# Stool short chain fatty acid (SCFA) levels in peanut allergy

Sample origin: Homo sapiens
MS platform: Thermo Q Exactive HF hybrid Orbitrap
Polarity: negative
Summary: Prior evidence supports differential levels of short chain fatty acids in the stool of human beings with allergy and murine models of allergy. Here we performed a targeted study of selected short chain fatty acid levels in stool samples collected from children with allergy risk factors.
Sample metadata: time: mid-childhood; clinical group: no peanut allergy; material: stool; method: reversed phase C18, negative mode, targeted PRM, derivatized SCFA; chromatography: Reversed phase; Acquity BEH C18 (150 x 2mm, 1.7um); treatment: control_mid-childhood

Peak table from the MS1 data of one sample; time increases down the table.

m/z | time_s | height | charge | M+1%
255.006 | 570 | 2.4e4 | - | -
277.179 | 570 | 2.3e4 | - | -
278.094 | 570 | 2.0e4 | - | -
277.014 | 570 | 1.7e4 | - | -
320.891 | 570 | 1.7e4 | - | -
395.014 | 570 | 1.6e4 | - | -
451.022 | 570 | 1.4e4 | - | -
269.002 | 570 | 2.2e4 | - | -
396.994 | 570 | 2.0e4 | - | -
339.048 | 570 | 1.9e4 | - | -
152.046 | 570 | 1.8e4 | - | -
376.013 | 570 | 1.8e4 | - | -
374.990 | 570 | 1.6e4 | - | -
189.920 | 570 | 1.4e4 | - | -
396.891 | 570 | 1.3e4 | - | -
269.042 | 570 | 2.5e4 | - | -
281.005 | 570 | 2.5e4 | - | -
283.057 | 570 | 2.3e4 | - | -
349.049 | 570 | 2.0e4 | - | -
319.049 | 570 | 1.9e4 | - | -
446.906 | 570 | 1.6e4 | - | -
417.128 | 570 | 1.6e4 | - | -
187.018 | 570 | 1.5e4 | - | -
379.040 | 571 | 2.4e4 | - | -
322.977 | 571 | 2.0e4 | - | -
377.044 | 571 | 1.6e4 | - | -
190.947 | 571 | 1.6e4 | - | -
319.022 | 571 | 1.6e4 | - | -
300.902 | 571 | 2.0e4 | - | -
297.037 | 572 | 1.6e4 | - | -
368.890 | 572 | 1.5e4 | - | -
299.100 | 572 | 1.4e4 | - | -
173.117 | 572 | 1.2e4 | - | -
420.841 | 572 | 1.7e4 | - | -
271.021 | 572 | 1.6e4 | - | -
153.932 | 572 | 1.3e4 | - | -
367.040 | 572 | 1.2e4 | - | -
466.997 | 572 | 9.8e3 | - | -
187.941 | 572 | 8.9e3 | - | -
248.999 | 572 | 2.0e4 | - | -
294.999 | 573 | 1.3e4 | - | -
173.022 | 573 | 1.3e4 | - | -
166.907 | 573 | 1.3e4 | - | -
251.051 | 573 | 1.1e4 | - | -
451.023 | 573 | 1.1e4 | - | -
203.013 | 573 | 1.0e4 | - | -
249.036 | 573 | 6.1e3 | - | -
308.916 | 573 | 1.3e4 | - | -
321.038 | 573 | 9.6e3 | - | -
244.154 | 573 | 9.4e3 | - | -
266.131 | 573 | 2.6e4 | - | -
312.136 | 573 | 2.2e4 | - | -
343.867 | 573 | 1.1e4 | - | -
375.008 | 573 | 9.2e3 | - | -
286.992 | 573 | 8.4e3 | - | -
265.890 | 573 | 8.3e3 | - | -
236.759 | 573 | 8.1e3 | - | -
215.128 | 573 | 1.1e4 | - | -
346.997 | 573 | 8.1e3 | - | -
187.038 | 573 | 8.0e3 | - | -
336.176 | 574 | 2.2e4 | - | -
236.995 | 574 | 1.0e4 | - | -
375.878 | 574 | 9.4e3 | - | -
459.011 | 574 | 7.9e3 | - | -
219.045 | 574 | 1.3e4 | - | -
174.997 | 574 | 9.2e3 | - | -
247.924 | 574 | 7.9e3 | - | -
227.129 | 574 | 1.7e4 | - | -
241.892 | 574 | 1.1e4 | - | -
190.888 | 574 | 9.7e3 | - | -
174.914 | 574 | 8.9e3 | - | -
289.032 | 574 | 1.5e4 | - | -
160.841 | 574 | 7.2e3 | - | -
327.005 | 575 | 1.4e4 | - | -
345.038 | 575 | 1.0e4 | - | -
396.994 | 575 | 7.5e3 | - | -
186.998 | 575 | 7.4e3 | - | -
195.006 | 575 | 7.4e3 | - | -
257.025 | 575 | 6.9e3 | - | -
274.992 | 575 | 1.3e4 | - | -
257.002 | 575 | 8.2e3 | - | -
209.921 | 575 | 7.2e3 | - | -
327.974 | 575 | 1.2e4 | - | -
185.006 | 575 | 6.7e3 | - | -
302.899 | 576 | 6.9e3 | - | -
232.944 | 576 | 6.1e3 | - | -
201.932 | 576 | 5.9e3 | - | -
168.991 | 576 | 7.9e3 | - | -
170.987 | 576 | 1.4e4 | - | -
223.902 | 576 | 1.2e4 | - | -
282.954 | 576 | 8.7e3 | - | -
267.909 | 576 | 8.2e3 | - | -
322.996 | 576 | 7.8e3 | - | -
180.899 | 576 | 6.8e3 | - | -
317.830 | 577 | 8.6e3 | - | -
339.908 | 577 | 7.0e3 | - | -
333.898 | 577 | 6.0e3 | - | -
171.980 | 577 | 1.4e4 | - | -
159.981 | 577 | 8.1e3 | - | -
318.875 | 577 | 6.3e3 | - | -
347.013 | 577 | 9.0e3 | - | -
302.991 | 577 | 7.9e3 | - | -
329.043 | 577 | 7.8e3 | - | -
233.946 | 577 | 7.5e3 | - | -
291.200 | 577 | 6.0e3 | - | -
219.950 | 578 | 1.3e4 | - | -
254.921 | 578 | 8.6e3 | - | -
434.991 | 578 | 8.5e3 | - | -
392.005 | 578 | 6.7e3 | - | -
207.984 | 578 | 6.3e3 | - | -
151.039 | 578 | 1.6e4 | - | -
265.890 | 578 | 8.4e3 | - | -
361.013 | 578 | 1.1e4 | - | -
330.899 | 578 | 7.9e3 | - | -
343.002 | 578 | 7.9e3 | - | -
219.008 | 578 | 7.3e3 | - | -
251.864 | 578 | 1.1e4 | - | -
356.831 | 578 | 1.0e4 | - | -
185.027 | 578 | 6.3e3 | - | -
307.875 | 578 | 6.0e3 | - | -
314.874 | 579 | 6.7e3 | - | -
257.002 | 579 | 6.2e3 | - | -
259.021 | 579 | 6.0e3 | - | -
289.008 | 579 | 1.3e4 | - | -
293.885 | 579 | 1.2e4 | - | -
207.877 | 579 | 6.3e3 | - | -
235.861 | 579 | 2.0e4 | - | -
174.997 | 579 | 1.1e4 | - | -
247.924 | 579 | 7.9e3 | - | -
257.022 | 579 | 7.0e3 | - | -
435.008 | 579 | 6.8e3 | - | -
333.898 | 579 | 6.5e3 | - | -
225.915 | 579 | 8.8e3 | - | -
176.951 | 579 | 7.8e3 | - | -
188.887 | 579 | 6.5e3 | - | -
397.011 | 579 | 6.2e3 | - | -
261.017 | 580 | 2.0e4 | - | -
360.993 | 580 | 7.5e3 | - | -
219.862 | 580 | 6.9e3 | - | -
230.909 | 580 | 6.7e3 | - | -
346.997 | 580 | 6.7e3 | - | -
290.991 | 580 | 1.0e4 | - | -
350.858 | 580 | 8.7e3 | - | -
250.145 | 580 | 8.3e3 | - | -
396.994 | 580 | 8.0e3 | - | -
193.926 | 580 | 7.7e3 | - | -
318.092 | 580 | 2.3e4 | - | -
437.276 | 580 | 2.0e4 | - | -
409.051 | 580 | 7.7e3 | - | -
243.947 | 580 | 7.6e3 | - | -
245.021 | 580 | 7.4e3 | - | -
407.035 | 580 | 6.7e3 | - | -
235.990 | 580 | 2.1e4 | - | -
258.981 | 580 | 8.1e3 | - | -
207.005 | 580 | 8.0e3 | - | -
166.907 | 580 | 7.6e3 | - | -
209.921 | 580 | 7.5e3 | - | -
366.983 | 580 | 6.4e3 | - | -
440.133 | 581 | 1.0e4 | - | -
442.894 | 581 | 9.8e3 | - | -
251.031 | 581 | 8.4e3 | - | -
365.044 | 581 | 7.9e3 | - | -
415.005 | 581 | 7.5e3 | - | -
154.995 | 581 | 7.4e3 | - | -
340.203 | 581 | 7.1e3 | - | -
343.022 | 581 | 6.2e3 | - | -
170.987 | 581 | 1.3e4 | - | -
172.829 | 581 | 1.1e4 | - | -
280.011 | 581 | 1.0e4 | - | -
248.582 | 581 | 8.6e3 | - | -
302.899 | 581 | 8.2e3 | - | -
315.074 | 581 | 7.5e3 | - | -
228.963 | 581 | 7.3e3 | - | -
375.009 | 581 | 6.8e3 | - | -
160.892 | 581 | 6.5e3 | - | -
168.991 | 581 | 6.5e3 | - | -
402.147 | 581 | 1.2e4 | - | -
287.012 | 581 | 9.1e3 | - | -
196.946 | 581 | 7.0e3 | - | -
174.998 | 582 | 1.4e4 | - | -
190.946 | 582 | 8.9e3 | - | -
160.841 | 582 | 8.0e3 | - | -
459.011 | 582 | 7.3e3 | - | -
317.830 | 582 | 7.1e3 | - | -
221.902 | 582 | 7.6e3 | - | -
153.868 | 582 | 8.9e3 | - | -
409.031 | 582 | 8.6e3 | - | -
233.947 | 582 | 7.2e3 | - | -
431.229 | 582 | 9.2e3 | - | -
245.005 | 582 | 8.0e3 | - | -
339.908 | 582 | 6.2e3 | - | -
199.001 | 583 | 8.3e3 | - | -
434.991 | 583 | 8.1e3 | - | -
307.875 | 583 | 7.3e3 | - | -
299.052 | 583 | 7.0e3 | - | -
229.874 | 583 | 1.1e4 | - | -
253.861 | 583 | 1.1e4 | - | -
429.000 | 583 | 9.0e3 | - | -
207.984 | 583 | 6.5e3 | - | -
242.014 | 583 | 6.3e3 | - | -
235.097 | 583 | 9.9e3 | - | -
435.007 | 583 | 8.0e3 | - | -
234.912 | 583 | 7.9e3 | - | -
204.989 | 583 | 7.6e3 | - | -
409.051 | 583 | 7.2e3 | - | -
232.944 | 583 | 7.2e3 | - | -
176.951 | 583 | 7.4e3 | - | -
257.025 | 583 | 6.7e3 | - | -
185.027 | 584 | 7.9e3 | - | -
287.016 | 584 | 1.7e4 | - | -
247.020 | 584 | 1.3e4 | - | -
304.917 | 584 | 7.9e3 | - | -
196.946 | 584 | 7.2e3 | - | -
212.995 | 584 | 1.4e4 | - | -
185.002 | 584 | 1.2e4 | - | -
251.015 | 584 | 9.9e3 | - | -
258.916 | 584 | 9.7e3 | - | -
234.158 | 584 | 7.5e3 | - | -
249.964 | 584 | 6.6e3 | - | -
219.008 | 584 | 6.6e3 | - | -
174.998 | 584 | 1.8e4 | - | -
174.914 | 584 | 8.8e3 | - | -
207.877 | 584 | 6.5e3 | - | -
283.947 | 584 | 6.3e3 | - | -
286.976 | 585 | 1.7e4 | - | -
349.029 | 585 | 1.0e4 | - | -
435.028 | 585 | 8.4e3 | - | -
322.887 | 585 | 7.8e3 | - | -
298.156 | 585 | 6.4e3 | - | -
306.982 | 585 | 6.0e3 | - | -
163.940 | 585 | 9.8e3 | - | -
459.048 | 585 | 8.0e3 | - | -
342.008 | 585 | 6.0e3 | - | -
275.012 | 585 | 7.8e3 | - | -
235.003 | 585 | 6.9e3 | - | -
360.173 | 585 | 1.2e4 | - | -
375.878 | 586 | 8.7e3 | - | -
229.901 | 586 | 8.5e3 | - | -
397.011 | 586 | 6.8e3 | - | -
398.990 | 586 | 8.4e3 | - | -
377.044 | 586 | 7.7e3 | - | -
302.899 | 586 | 7.0e3 | - | -
236.995 | 586 | 6.9e3 | - | -
168.991 | 586 | 6.4e3 | - | -
159.893 | 586 | 7.1e3 | - | -
174.998 | 587 | 1.5e4 | - | -
265.890 | 587 | 7.1e3 | - | -
257.022 | 587 | 6.2e3 | - | -
287.906 | 587 | 8.8e3 | - | -
241.072 | 587 | 8.3e3 | - | -
431.032 | 587 | 8.0e3 | - | -
207.877 | 587 | 6.4e3 | - | -
312.992 | 587 | 6.0e3 | - | -
375.239 | 587 | 1.6e4 | - | -
258.981 | 587 | 8.4e3 | - | -
259.856 | 587 | 7.6e3 | - | -
461.007 | 587 | 7.5e3 | - | -
317.830 | 587 | 6.5e3 | - | -
345.018 | 588 | 1.0e4 | - | -
221.903 | 588 | 7.9e3 | - | -
208.984 | 588 | 7.5e3 | - | -
249.019 | 588 | 6.8e3 | - | -
207.005 | 588 | 6.2e3 | - | -
166.907 | 588 | 7.3e3 | - | -
346.997 | 588 | 7.1e3 | - | -
281.026 | 588 | 6.8e3 | - | -
228.963 | 588 | 7.6e3 | - | -
322.993 | 588 | 7.1e3 | - | -
196.984 | 588 | 6.2e3 | - | -
377.024 | 588 | 9.1e3 | - | -
234.912 | 588 | 7.4e3 | - | -
154.992 | 588 | 6.2e3 | - | -
187.941 | 589 | 9.9e3 | - | -
230.989 | 589 | 9.8e3 | - | -
155.873 | 589 | 8.1e3 | - | -
249.964 | 589 | 7.0e3 | - | -
409.051 | 589 | 6.3e3 | - | -
382.995 | 589 | 9.0e3 | - | -
185.027 | 589 | 8.0e3 | - | -
260.004 | 589 | 6.8e3 | - | -
403.878 | 589 | 6.2e3 | - | -
195.005 | 589 | 9.3e3 | - | -
227.011 | 589 | 8.7e3 | - | -
187.038 | 589 | 7.1e3 | - | -
445.012 | 589 | 7.8e3 | - | -
193.926 | 589 | 7.0e3 | - | -
235.861 | 590 | 2.0e4 | - | -
174.998 | 590 | 1.6e4 | - | -
265.031 | 590 | 7.8e3 | - | -
280.983 | 590 | 9.1e3 | - | -
375.029 | 590 | 8.1e3 | - | -
209.921 | 590 | 7.8e3 | - | -
453.019 | 590 | 6.6e3 | - | -
251.031 | 590 | 9.8e3 | - | -
225.915 | 590 | 7.3e3 | - | -
459.048 | 590 | 7.0e3 | - | -
259.856 | 590 | 7.0e3 | - | -
275.012 | 591 | 8.0e3 | - | -
302.899 | 591 | 7.8e3 | - | -
329.043 | 591 | 7.4e3 | - | -
207.984 | 591 | 6.1e3 | - | -
311.013 | 591 | 1.0e4 | - | -
396.994 | 591 | 9.9e3 | - | -
431.032 | 591 | 8.7e3 | - | -
282.954 | 591 | 7.8e3 | - | -
328.987 | 591 | 7.3e3 | - | -
409.030 | 591 | 8.2e3 | - | -
215.013 | 591 | 7.1e3 | - | -
417.037 | 591 | 6.8e3 | - | -
219.008 | 591 | 6.7e3 | - | -
235.003 | 591 | 6.4e3 | - | -
333.084 | 592 | 2.3e4 | - | -
214.993 | 592 | 7.6e3 | - | -
308.062 | 592 | 1.5e4 | - | -
174.926 | 592 | 7.8e3 | - | -
368.977 | 592 | 6.5e3 | - | -
186.998 | 592 | 6.4e3 | - | -
435.028 | 592 | 7.3e3 | - | -
180.899 | 592 | 7.0e3 | - | -
306.982 | 592 | 6.1e3 | - | -
190.888 | 593 | 9.4e3 | - | -
299.052 | 593 | 6.4e3 | - | -
277.011 | 593 | 8.8e3 | - | -
406.020 | 593 | 8.4e3 | - | -
459.047 | 593 | 8.2e3 | - | -
163.940 | 593 | 7.8e3 | - | -
155.873 | 593 | 7.6e3 | - | -
409.051 | 593 | 8.4e3 | - | -
197.003 | 593 | 7.6e3 | - | -
236.995 | 593 | 7.6e3 | - | -
304.914 | 593 | 9.9e3 | - | -
350.858 | 593 | 7.7e3 | - | -
340.203 | 593 | 7.1e3 | - | -
196.946 | 593 | 6.7e3 | - | -
235.861 | 594 | 1.9e4 | - | -
242.989 | 594 | 1.0e4 | - | -
234.912 | 594 | 8.1e3 | - | -
160.892 | 594 | 6.5e3 | - | -
166.907 | 594 | 7.4e3 | - | -
154.992 | 594 | 6.8e3 | - | -
267.909 | 594 | 8.1e3 | - | -
265.067 | 594 | 7.5e3 | - | -
235.003 | 595 | 7.6e3 | - | -
260.004 | 595 | 6.6e3 | - | -
258.981 | 595 | 8.3e3 | - | -
176.951 | 595 | 7.5e3 | - | -
315.064 | 595 | 7.2e3 | - | -
224.979 | 595 | 1.6e4 | - | -
375.239 | 595 | 1.3e4 | - | -
259.856 | 595 | 7.0e3 | - | -
272.899 | 595 | 6.5e3 | - | -
195.006 | 595 | 6.4e3 | - | -
193.926 | 595 | 6.2e3 | - | -
295.001 | 595 | 8.1e3 | - | -
159.981 | 596 | 8.4e3 | - | -
174.926 | 596 | 6.9e3 | - | -
281.042 | 596 | 6.2e3 | - | -
273.001 | 596 | 1.1e4 | - | -
425.026 | 596 | 9.6e3 | - | -
449.023 | 596 | 7.9e3 | - | -
214.993 | 596 | 8.1e3 | - | -
393.000 | 596 | 7.9e3 | - | -
199.000 | 596 | 7.6e3 | - | -
243.947 | 596 | 7.2e3 | - | -
216.937 | 597 | 8.1e3 | - | -
302.899 | 597 | 7.3e3 | - | -
225.915 | 597 | 7.1e3 | - | -
174.914 | 597 | 8.0e3 | - | -
265.031 | 597 | 7.6e3 | - | -
475.022 | 597 | 7.1e3 | - | -
302.991 | 597 | 7.0e3 | - | -
209.920 | 597 | 6.6e3 | - | -
437.007 | 597 | 6.3e3 | - | -
405.001 | 597 | 9.6e3 | - | -
162.998 | 597 | 8.0e3 | - | -
306.999 | 597 | 1.9e4 | - | -
224.995 | 597 | 1.4e4 | - | -
336.176 | 597 | 1.3e4 | - | -
361.013 | 597 | 1.1e4 | - | -
406.020 | 597 | 8.8e3 | - | -
329.043 | 597 | 7.7e3 | - | -
185.027 | 597 | 7.1e3 | - | -
270.981 | 598 | 1.2e4 | - | -
274.020 | 598 | 7.5e3 | - | -
375.029 | 598 | 7.5e3 | - | -
404.981 | 598 | 7.4e3 | - | -
415.058 | 598 | 7.1e3 | - | -
171.065 | 598 | 9.3e3 | - | -
227.011 | 598 | 8.1e3 | - | -
229.901 | 598 | 7.7e3 | - | -
290.987 | 598 | 7.6e3 | - | -
257.022 | 598 | 6.3e3 | - | -
277.877 | 598 | 1.2e4 | - | -
303.218 | 598 | 1.1e4 | - | -
219.845 | 598 | 9.7e3 | - | -
204.989 | 598 | 7.0e3 | - | -
342.008 | 598 | 6.7e3 | - | -
242.874 | 598 | 6.0e3 | - | -
248.582 | 599 | 7.8e3 | - | -
245.004 | 599 | 6.5e3 | - | -
